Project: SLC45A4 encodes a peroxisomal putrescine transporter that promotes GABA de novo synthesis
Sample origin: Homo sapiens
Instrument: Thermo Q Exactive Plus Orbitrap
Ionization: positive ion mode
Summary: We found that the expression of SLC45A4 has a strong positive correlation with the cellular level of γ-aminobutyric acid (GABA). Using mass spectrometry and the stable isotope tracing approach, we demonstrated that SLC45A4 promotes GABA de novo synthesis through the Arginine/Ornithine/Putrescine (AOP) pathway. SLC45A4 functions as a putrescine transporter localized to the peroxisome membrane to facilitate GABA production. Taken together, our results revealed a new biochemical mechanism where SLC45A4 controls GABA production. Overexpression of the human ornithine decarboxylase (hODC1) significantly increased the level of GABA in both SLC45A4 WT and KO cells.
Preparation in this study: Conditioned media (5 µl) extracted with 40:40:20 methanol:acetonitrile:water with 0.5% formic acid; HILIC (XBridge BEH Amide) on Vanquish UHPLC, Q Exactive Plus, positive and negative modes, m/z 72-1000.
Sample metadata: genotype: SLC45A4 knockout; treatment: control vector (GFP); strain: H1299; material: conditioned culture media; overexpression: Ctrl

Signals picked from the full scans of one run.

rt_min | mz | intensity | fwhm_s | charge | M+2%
16.23 | 182.082 | 4.3e4 | 2 | - | -
16.24 | 85.040 | 9.0e4 | 106 | - | -
16.25 | 173.129 | 4.6e4 | 3 | - | -
16.25 | 141.091 | 4.6e4 | 26 | - | -
16.25 | 252.189 | 4.2e4 | 5 | - | -
16.25 | 111.081 | 8.7e4 | 132 | - | -
16.25 | 246.170 | 4.8e4 | 55 | - | -
16.25 | 288.254 | 4.5e4 | 2 | - | -
16.25 | 191.092 | 4.4e4 | 7 | - | -
16.25 | 218.111 | 4.4e4 | 4 | - | -
16.25 | 226.165 | 4.4e4 | 7 | - | -
16.25 | 139.076 | 4.3e4 | 7 | - | -
16.25 | 168.066 | 4.3e4 | 27 | - | -
16.26 | 89.072 | 1.4e5 | 608 | - | -
16.26 | 167.107 | 7.0e4 | 148 | - | -
16.26 | 169.123 | 5.0e4 | 14 | - | -
16.26 | 75.101 | 4.7e4 | 3 | - | -
16.27 | 211.096 | 6.8e4 | 1 | - | -
16.27 | 473.302 | 4.7e4 | 2 | - | -
16.27 | 179.118 | 4.2e4 | 8 | - | -
16.28 | 236.150 | 4.4e4 | 3 | - | -
16.28 | 198.186 | 4.3e4 | 11 | - | -
16.29 | 211.096 | 6.7e4 | 1 | - | -
16.30 | 222.170 | 4.4e4 | 10 | - | -
16.31 | 101.035 | 9.3e4 | 128 | - | -
16.31 | 124.097 | 7.4e4 | 151 | - | -
16.31 | 153.103 | 4.6e4 | 2 | - | -
16.31 | 237.164 | 4.8e4 | 27 | - | -
16.31 | 266.160 | 4.6e4 | 9 | - | -
16.31 | 238.092 | 4.5e4 | 2 | - | -
16.31 | 250.058 | 4.2e4 | 10 | - | -
16.32 | 185.118 | 6.4e4 | 141 | - | -
16.33 | 131.045 | 1.3e5 | 94 | - | -
16.33 | 208.935 | 1.2e5 | 153 | - | -
16.33 | 206.129 | 4.6e4 | 5 | - | -
16.33 | 158.067 | 4.5e4 | 5 | - | -
16.33 | 393.767 | 4.4e4 | 5 | - | -
16.33 | 98.072 | 4.3e4 | 11 | - | -
16.33 | 261.131 | 5.1e4 | 5 | - | -
16.34 | 606.370 | 5.0e4 | 30 | - | -
16.34 | 147.113 | 4.5e4 | 3 | - | -
16.34 | 280.955 | 4.4e4 | 3 | - | -
16.35 | 186.953 | 9.5e4 | 159 | - | -
16.35 | 278.212 | 4.8e4 | 11 | - | -
16.35 | 392.265 | 4.2e4 | 5 | - | -
16.35 | 123.081 | 9.5e4 | 154 | - | -
16.35 | 211.096 | 9.0e4 | 7 | - | -
16.35 | 415.780 | 5.1e4 | 7 | - | -
16.35 | 179.118 | 4.7e4 | 17 | - | -
16.36 | 123.056 | 2.1e5 | 190 | - | -
16.36 | 280.163 | 1.9e5 | 234 | - | -
16.37 | 88.040 | 8.9e4 | 170 | - | -
16.38 | 503.331 | 5.2e4 | 13 | - | -
16.38 | 341.252 | 7.0e4 | 143 | - | -
16.39 | 183.102 | 1.2e5 | 144 | - | -
16.39 | 252.189 | 4.9e4 | 17 | - | -
16.41 | 407.263 | 4.8e4 | 11 | - | -
16.41 | 168.066 | 4.5e4 | 2 | - | -
16.42 | 242.175 | 1.2e5 | 181 | - | -
16.42 | 182.082 | 5.1e4 | 32 | - | -
16.43 | 211.096 | 8.8e4 | 4 | - | -
16.43 | 202.108 | 5.6e4 | 25 | - | -
16.43 | 143.118 | 4.4e4 | 7 | - | -
16.43 | 238.092 | 4.2e4 | 5 | - | -
16.45 | 180.160 | 4.4e4 | 1 | - | -
16.45 | 247.034 | 4.4e4 | 7 | - | -
16.46 | 193.107 | 1.2e5 | 266 | - | -
16.47 | 216.123 | 4.6e4 | 6 | - | -
16.47 | 142.087 | 6.0e4 | 129 | - | -
16.47 | 123.117 | 4.9e4 | 33 | - | -
16.47 | 159.113 | 4.8e4 | 19 | - | -
16.48 | 198.113 | 6.3e4 | 356 | - | -
16.48 | 135.102 | 5.2e4 | 124 | - | -
16.48 | 278.212 | 4.9e4 | 11 | - | -
16.48 | 206.129 | 4.6e4 | 2 | - | -
16.48 | 200.005 | 4.5e4 | 9 | - | -
16.48 | 393.767 | 4.2e4 | 4 | - | -
16.48 | 204.123 | 6.3e4 | 147 | - | -
16.48 | 255.207 | 5.2e4 | 51 | - | -
16.48 | 414.270 | 5.1e4 | 32 | - | -
16.49 | 217.118 | 6.7e4 | 88 | - | -
16.50 | 166.087 | 1.2e5 | 612 | - | -
16.50 | 328.145 | 8.1e4 | 113 | - | -
16.50 | 415.780 | 4.9e4 | 16 | - | -
16.50 | 395.239 | 4.8e4 | 14 | - | -
16.50 | 228.160 | 4.8e4 | 8 | - | -
16.50 | 103.051 | 6.5e4 | 132 | - | -
16.50 | 201.124 | 5.0e4 | 23 | - | -
16.50 | 194.139 | 4.9e4 | 5 | - | -
16.50 | 214.180 | 4.8e4 | 40 | - | -
16.50 | 239.164 | 4.6e4 | 5 | - | -
16.51 | 238.092 | 4.7e4 | 3 | - | -
16.51 | 261.131 | 4.3e4 | 5 | - | -
16.51 | 186.149 | 4.9e4 | 14 | - | -
16.51 | 262.907 | 4.4e4 | 8 | - | -
16.51 | 266.124 | 4.3e4 | 2 | - | -
16.52 | 240.196 | 4.6e4 | 9 | - | -
16.52 | 326.196 | 4.6e4 | 10 | - | -
16.52 | 100.051 | 4.5e4 | 21 | - | -
16.53 | 223.154 | 1.6e5 | 226 | - | -
16.53 | 351.178 | 6.0e4 | 114 | - | -
16.53 | 180.160 | 4.6e4 | 26 | - | -
16.53 | 446.260 | 4.5e4 | 4 | - | -
16.53 | 226.165 | 4.5e4 | 5 | - | -
16.53 | 162.113 | 4.4e4 | 12 | - | -
16.53 | 271.079 | 1.7e5 | 126 | - | -
16.53 | 196.097 | 8.7e4 | 163 | - | -
16.53 | 179.128 | 6.3e4 | 141 | - | -
16.53 | 211.133 | 5.6e4 | 87 | - | -
16.53 | 166.052 | 4.6e4 | 4 | - | -
16.53 | 143.118 | 4.5e4 | 5 | - | -
16.55 | 150.113 | 4.9e4 | 55 | - | -
16.55 | 241.148 | 4.3e4 | 8 | - | -
16.55 | 163.112 | 9.5e4 | 243 | - | -
16.55 | 209.129 | 9.1e4 | 273 | - | -
16.55 | 211.097 | 8.3e4 | 6 | - | -
16.55 | 187.144 | 4.6e4 | 13 | - | -
16.56 | 202.144 | 8.0e4 | 173 | - | -
16.56 | 175.119 | 5.2e4 | 6 | - | -
16.56 | 376.212 | 5.2e4 | 23 | - | -
16.56 | 158.922 | 4.5e4 | 4 | - | -
16.56 | 84.045 | 4.3e4 | 4 | - | -
16.57 | 97.040 | 1.6e5 | 363 | - | -
16.57 | 84.056 | 5.4e4 | 81 | - | -
16.57 | 148.061 | 5.3e4 | 15 | - | -
16.57 | 433.284 | 5.3e4 | 41 | - | -
16.57 | 286.217 | 4.3e4 | 4 | - | -
16.57 | 211.096 | 8.5e4 | 2 | - | -
16.57 | 141.091 | 4.7e4 | 11 | - | -
16.57 | 159.113 | 4.5e4 | 2 | - | -
16.57 | 176.092 | 4.3e4 | 3 | - | -
16.58 | 272.259 | 4.8e4 | 21 | - | -
16.58 | 168.066 | 4.6e4 | 16 | - | -
16.59 | 173.080 | 4.6e4 | 20 | - | -
16.60 | 437.793 | 5.0e4 | 23 | - | -
16.61 | 149.081 | 1.1e5 | 170 | - | -
16.61 | 276.196 | 5.3e4 | 83 | - | -
16.61 | 173.129 | 4.4e4 | 9 | - | -
16.61 | 211.096 | 6.6e4 | 2 | - | -
16.61 | 280.955 | 6.2e4 | 5 | - | -
16.61 | 288.254 | 4.7e4 | 5 | - | -
16.61 | 228.160 | 4.5e4 | 12 | - | -
16.62 | 252.189 | 4.4e4 | 10 | - | -
16.63 | 239.164 | 4.6e4 | 17 | - | -
16.64 | 97.065 | 6.3e4 | 157 | - | -
16.64 | 111.067 | 4.5e4 | 4 | - | -
16.65 | 170.118 | 2.0e5 | 383 | - | -
16.65 | 184.097 | 5.4e4 | 93 | - | -
16.65 | 196.133 | 4.8e4 | 18 | - | -
16.65 | 473.302 | 4.4e4 | 2 | - | -
16.65 | 451.289 | 5.9e4 | 8 | - | -
16.65 | 216.160 | 5.0e4 | 75 | - | -
16.65 | 200.005 | 4.6e4 | 16 | - | -
16.65 | 392.265 | 4.6e4 | 8 | - | -
16.65 | 226.165 | 4.6e4 | 7 | - | -
16.65 | 114.055 | 4.4e4 | 8 | - | -
16.65 | 139.076 | 4.3e4 | 23 | - | -
16.65 | 84.045 | 4.3e4 | 6 | - | -
16.66 | 178.108 | 8.3e4 | 236 | - | -
16.66 | 171.102 | 8.0e4 | 141 | - | -
16.66 | 300.892 | 4.5e4 | 7 | - | -
16.66 | 606.370 | 4.4e4 | 11 | - | -
16.67 | 327.201 | 5.0e4 | 32 | - | -
16.67 | 203.934 | 4.8e4 | 20 | - | -
16.67 | 141.091 | 4.3e4 | 10 | - | -
16.67 | 211.096 | 8.7e4 | 5 | - | -
16.67 | 158.118 | 5.6e4 | 688 | - | -
16.67 | 437.793 | 5.6e4 | 9 | - | -
16.67 | 284.186 | 4.7e4 | 13 | - | -
16.67 | 139.087 | 4.7e4 | 23 | - | -
16.67 | 179.118 | 4.3e4 | 2 | - | -
16.68 | 180.982 | 5.0e4 | 53 | - | -
16.68 | 261.131 | 4.6e4 | 13 | - | -
16.68 | 241.148 | 4.4e4 | 5 | - | -
16.68 | 266.124 | 4.8e4 | 14 | - | -
16.69 | 211.096 | 8.0e4 | 4 | - | -
16.69 | 216.123 | 4.8e4 | 6 | - | -
16.69 | 75.101 | 4.4e4 | 11 | - | -
16.69 | 194.139 | 4.3e4 | 6 | - | -
16.70 | 227.128 | 7.2e4 | 142 | - | -
16.70 | 98.072 | 4.7e4 | 16 | - | -
16.70 | 168.102 | 9.4e4 | 544 | - | -
16.70 | 73.029 | 6.8e4 | 361 | - | -
16.71 | 206.129 | 4.2e4 | 14 | - | -
16.72 | 316.197 | 2.1e5 | 176 | - | -
16.72 | 159.113 | 4.4e4 | 8 | - | -
16.72 | 143.118 | 4.3e4 | 11 | - | -
16.73 | 172.097 | 9.1e4 | 309 | - | -
16.73 | 115.076 | 8.8e4 | 170 | - | -
16.73 | 212.129 | 5.4e4 | 119 | - | -
16.73 | 213.160 | 4.9e4 | 46 | - | -
16.73 | 272.259 | 4.4e4 | 8 | - | -
16.73 | 121.102 | 4.4e4 | 5 | - | -
16.74 | 186.149 | 4.7e4 | 17 | - | -
16.74 | 166.052 | 4.4e4 | 3 | - | -
16.74 | 112.076 | 6.0e4 | 169 | - | -
16.74 | 197.128 | 5.6e4 | 92 | - | -
16.74 | 415.780 | 5.0e4 | 14 | - | -
16.74 | 176.092 | 4.8e4 | 7 | - | -
16.74 | 446.260 | 4.8e4 | 7 | - | -
16.74 | 183.113 | 4.5e4 | 6 | - | -
16.76 | 107.071 | 1.0e5 | 228 | - | -
16.76 | 520.334 | 9.5e4 | 231 | - | -
16.76 | 185.129 | 7.2e4 | 578 | - | -
16.77 | 244.191 | 1.9e5 | 159 | - | -
16.77 | 194.103 | 1.7e5 | 206 | - | -
16.77 | 211.096 | 8.3e4 | 4 | - | -
16.77 | 481.317 | 7.6e4 | 166 | - | -
16.77 | 126.067 | 5.3e4 | 49 | - | -
16.77 | 131.071 | 1.9e5 | 193 | - | -
16.77 | 326.196 | 4.3e4 | 6 | - | -
16.77 | 205.107 | 4.3e4 | 7 | - | -
16.78 | 227.089 | 4.8e4 | 36 | - | -
16.78 | 154.086 | 5.9e4 | 109 | - | -
16.79 | 198.186 | 5.1e4 | 36 | - | -
16.79 | 216.123 | 4.8e4 | 12 | - | -
16.79 | 448.276 | 4.6e4 | 6 | - | -
16.80 | 415.278 | 1.3e5 | 165 | - | -
16.80 | 241.148 | 4.6e4 | 9 | - | -
16.80 | 176.092 | 4.3e4 | 15 | - | -
16.81 | 211.096 | 8.1e4 | 5 | - | -
16.81 | 147.113 | 4.3e4 | 4 | - | -
16.82 | 256.264 | 6.0e4 | 45 | - | -
16.82 | 214.180 | 5.2e4 | 23 | - | -
16.82 | 407.262 | 4.9e4 | 2 | - | -
16.82 | 213.160 | 4.8e4 | 25 | - | -
16.82 | 191.092 | 4.6e4 | 4 | - | -
16.83 | 172.133 | 8.9e4 | 170 | - | -
16.83 | 89.055 | 4.3e4 | 3 | - | -
16.85 | 162.113 | 4.9e4 | 9 | - | -
16.85 | 150.092 | 4.5e4 | 5 | - | -
16.86 | 125.033 | 8.0e4 | 115 | - | -
16.86 | 224.150 | 5.4e4 | 378 | - | -
16.86 | 376.212 | 5.0e4 | 13 | - | -
16.86 | 205.107 | 4.7e4 | 2 | - | -
16.86 | 179.118 | 4.5e4 | 9 | - | -
16.86 | 194.139 | 4.2e4 | 8 | - | -
16.87 | 219.134 | 2.2e5 | 549 | - | -
16.87 | 141.091 | 4.8e4 | 14 | - | -
16.87 | 143.082 | 4.7e4 | 47 | - | -
16.87 | 272.259 | 4.4e4 | 8 | - | -
16.87 | 120.102 | 4.4e4 | 13 | - | -
16.87 | 395.240 | 4.3e4 | 7 | - | -
16.87 | 168.066 | 4.8e4 | 10 | - | -
16.88 | 211.096 | 8.0e4 | 2 | - | -
16.88 | 142.939 | 4.4e4 | 8 | - | -
16.88 | 459.304 | 9.9e4 | 185 | - | -
16.88 | 155.107 | 7.2e4 | 144 | - | -
16.88 | 503.331 | 5.2e4 | 19 | - | -
16.88 | 606.370 | 4.9e4 | 4 | - | -
16.89 | 228.144 | 1.3e5 | 181 | - | -
16.89 | 202.108 | 5.2e4 | 9 | - | -
16.91 | 211.096 | 8.1e4 | 4 | - | -
16.91 | 448.276 | 4.5e4 | 14 | - | -
16.91 | 256.264 | 5.0e4 | 5 | - | -
16.91 | 459.806 | 4.7e4 | 4 | - | -
16.92 | 196.133 | 4.5e4 | 2 | - | -
16.94 | 400.254 | 4.3e4 | 4 | - | -
16.94 | 437.793 | 5.3e4 | 12 | - | -
16.94 | 226.165 | 4.7e4 | 21 | - | -
16.95 | 109.102 | 5.9e4 | 95 | - | -
16.95 | 266.160 | 4.3e4 | 10 | - | -
16.95 | 200.005 | 4.2e4 | 9 | - | -
16.95 | 267.121 | 7.7e4 | 145 | - | -
16.95 | 123.117 | 4.5e4 | 9 | - | -
16.96 | 211.096 | 7.2e4 | 4 | - | -
16.96 | 278.212 | 5.3e4 | 20 | - | -
16.97 | 234.134 | 2.0e5 | 161 | - | -
16.97 | 404.250 | 8.9e4 | 157 | - | -
16.97 | 230.917 | 5.5e4 | 82 | - | -
16.97 | 222.149 | 4.8e4 | 32 | - | -
16.97 | 173.129 | 4.7e4 | 55 | - | -
16.97 | 231.084 | 4.5e4 | 4 | - | -
16.97 | 301.141 | 4.4e4 | 12 | - | -
16.97 | 150.092 | 4.4e4 | 5 | - | -
16.97 | 178.023 | 1.6e5 | 158 | - | -
16.97 | 171.113 | 4.8e4 | 3 | - | -
16.97 | 139.087 | 4.7e4 | 37 | - | -
16.97 | 183.113 | 4.5e4 | 11 | - | -
16.97 | 256.264 | 4.5e4 | 9 | - | -
16.98 | 191.092 | 4.8e4 | 2 | - | -
16.99 | 267.180 | 1.4e5 | 216 | - | -
16.99 | 219.123 | 1.0e5 | 192 | - | -
16.99 | 119.086 | 7.9e4 | 149 | - | -
16.99 | 606.370 | 5.2e4 | 8 | - | -
17.00 | 211.096 | 7.0e4 | 7 | - | -
17.00 | 503.330 | 5.9e4 | 5 | - | -
17.00 | 182.139 | 4.8e4 | 3 | - | -
17.00 | 87.067 | 4.2e4 | 6 | - | -
17.01 | 407.262 | 4.4e4 | 4 | - | -
17.01 | 239.164 | 4.5e4 | 9 | - | -
17.01 | 206.129 | 4.4e4 | 19 | - | -
17.02 | 252.189 | 4.5e4 | 3 | - | -
17.02 | 200.989 | 5.3e4 | 62 | - | -
17.02 | 120.102 | 5.0e4 | 29 | - | -
17.02 | 98.072 | 4.5e4 | 21 | - | -
17.03 | 240.108 | 4.3e4 | 6 | - | -
17.03 | 198.185 | 4.2e4 | 3 | - | -
17.04 | 152.100 | 2.0e5 | 600 | - | -
17.04 | 257.179 | 1.1e5 | 539 | - | -
17.04 | 146.165 | 8.9e4 | 54 | - | -
17.05 | 395.239 | 4.6e4 | 15 | - | -
17.05 | 219.110 | 6.8e4 | 67 | - | -
17.05 | 225.110 | 5.2e4 | 64 | - | -
17.05 | 100.051 | 4.9e4 | 14 | - | -
17.05 | 142.939 | 4.9e4 | 51 | - | -
17.05 | 186.149 | 4.5e4 | 26 | - | -
17.05 | 459.806 | 4.4e4 | 6 | - | -
17.05 | 99.081 | 4.4e4 | 30 | - | -
17.06 | 75.101 | 4.9e4 | 6 | - | -
17.06 | 158.067 | 4.5e4 | 4 | - | -
17.07 | 278.212 | 4.5e4 | 8 | - | -
17.07 | 139.012 | 4.3e4 | 20 | - | -
17.07 | 144.928 | 9.3e4 | 63 | - | -
17.07 | 389.258 | 8.2e4 | 170 | - | -
17.07 | 433.284 | 5.4e4 | 62 | - | -
17.07 | 244.264 | 4.7e4 | 13 | - | -
17.08 | 169.127 | 1.0e5 | 365 | - | -
17.08 | 211.096 | 6.6e4 | 14 | - | -
17.08 | 261.131 | 5.6e4 | 45 | - | -
17.08 | 231.084 | 4.2e4 | 3 | - | -
17.09 | 548.365 | 1.2e5 | 255 | - | -
17.09 | 416.286 | 1.1e5 | 185 | - | -
17.09 | 415.780 | 5.1e4 | 10 | - | -
17.09 | 200.005 | 4.7e4 | 7 | - | -
17.10 | 376.212 | 4.9e4 | 9 | - | -
17.11 | 158.922 | 4.7e4 | 19 | - | -
17.11 | 194.139 | 4.4e4 | 7 | - | -
17.11 | 206.067 | 4.4e4 | 22 | - | -
17.12 | 197.090 | 8.2e4 | 95 | - | -
17.12 | 259.115 | 5.4e4 | 107 | - | -
17.12 | 128.107 | 4.8e4 | 10 | - | -
17.12 | 183.113 | 4.4e4 | 20 | - | -
17.13 | 133.086 | 1.9e5 | 614 | - | -
17.14 | 437.793 | 5.3e4 | 31 | - | -
17.14 | 231.084 | 4.8e4 | 15 | - | -
17.14 | 344.208 | 4.6e4 | 6 | - | -
17.14 | 211.096 | 6.7e4 | 12 | - | -
17.15 | 177.112 | 7.7e4 | 379 | - | -
17.15 | 503.331 | 5.0e4 | 2 | - | -
17.15 | 199.046 | 4.5e4 | 6 | - | -
17.16 | 147.113 | 4.5e4 | 22 | - | -
17.17 | 119.082 | 6.6e4 | 71 | - | -
17.17 | 393.767 | 4.6e4 | 12 | - | -
17.17 | 222.149 | 4.2e4 | 10 | - | -
17.19 | 262.907 | 5.3e4 | 37 | - | -
17.19 | 75.101 | 4.3e4 | 6 | - | -
17.21 | 327.201 | 4.9e4 | 65 | - | -
17.21 | 209.139 | 5.8e4 | 104 | - | -
17.21 | 606.370 | 5.7e4 | 40 | - | -
17.21 | 446.260 | 5.2e4 | 31 | - | -
17.21 | 407.262 | 4.7e4 | 11 | - | -
17.21 | 266.160 | 4.4e4 | 7 | - | -
17.22 | 429.275 | 5.9e4 | 41 | - | -
17.22 | 724.469 | 5.2e4 | 82 | - | -
17.22 | 187.144 | 4.5e4 | 13 | - | -
17.22 | 100.051 | 4.3e4 | 11 | - | -
17.22 | 216.980 | 4.3e4 | 3 | - | -
17.23 | 376.211 | 4.3e4 | 5 | - | -
17.24 | 437.291 | 1.2e5 | 66 | - | -
17.24 | 451.289 | 6.7e4 | 55 | - | -
17.24 | 246.170 | 4.3e4 | 7 | - | -
17.25 | 252.189 | 5.0e4 | 16 | - | -
17.25 | 183.062 | 4.5e4 | 13 | - | -
17.27 | 186.996 | 5.7e4 | 61 | - | -
17.28 | 240.152 | 9.2e4 | 520 | - | -
17.31 | 252.171 | 6.6e4 | 74 | - | -
17.31 | 226.165 | 4.6e4 | 15 | - | -
17.31 | 187.144 | 4.6e4 | 21 | - | -
17.32 | 393.767 | 5.2e4 | 14 | - | -
17.32 | 134.118 | 5.1e4 | 47 | - | -
17.33 | 680.443 | 7.4e4 | 233 | - | -
17.33 | 400.254 | 4.2e4 | 9 | - | -
17.34 | 199.999 | 5.3e4 | 34 | - | -
17.35 | 211.096 | 6.0e4 | 7 | - | -
17.35 | 199.046 | 4.8e4 | 3 | - | -
17.35 | 107.967 | 4.3e4 | 2 | - | -
17.35 | 280.955 | 6.0e4 | 72 | - | -
17.35 | 448.276 | 5.2e4 | 11 | - | -
17.35 | 473.302 | 4.7e4 | 18 | - | -
17.35 | 180.160 | 4.6e4 | 28 | - | -
17.36 | 244.264 | 4.3e4 | 10 | - | -
17.37 | 166.052 | 4.9e4 | 48 | - | -
17.37 | 255.120 | 4.9e4 | 50 | - | -
17.37 | 283.175 | 1.8e5 | 539 | - | -
17.37 | 504.338 | 1.3e5 | 196 | - | -
17.37 | 139.012 | 4.4e4 | 16 | - | -
17.38 | 162.113 | 4.6e4 | 9 | - | -
17.39 | 112.040 | 4.2e4 | 4 | - | -
17.40 | 131.082 | 5.2e4 | 108 | - | -
17.40 | 154.086 | 4.2e4 | 5 | - | -
17.41 | 180.139 | 4.3e4 | 16 | - | -
17.41 | 217.118 | 5.2e4 | 41 | - | -
17.41 | 376.211 | 5.0e4 | 10 | - | -
17.41 | 158.922 | 4.4e4 | 18 | - | -
17.42 | 335.182 | 4.5e4 | 17 | - | -
17.42 | 222.170 | 4.2e4 | 17 | - | -
17.43 | 262.907 | 4.4e4 | 12 | - | -
17.45 | 197.122 | 7.4e4 | 478 | - | -
17.45 | 259.154 | 4.7e4 | 7 | - | -
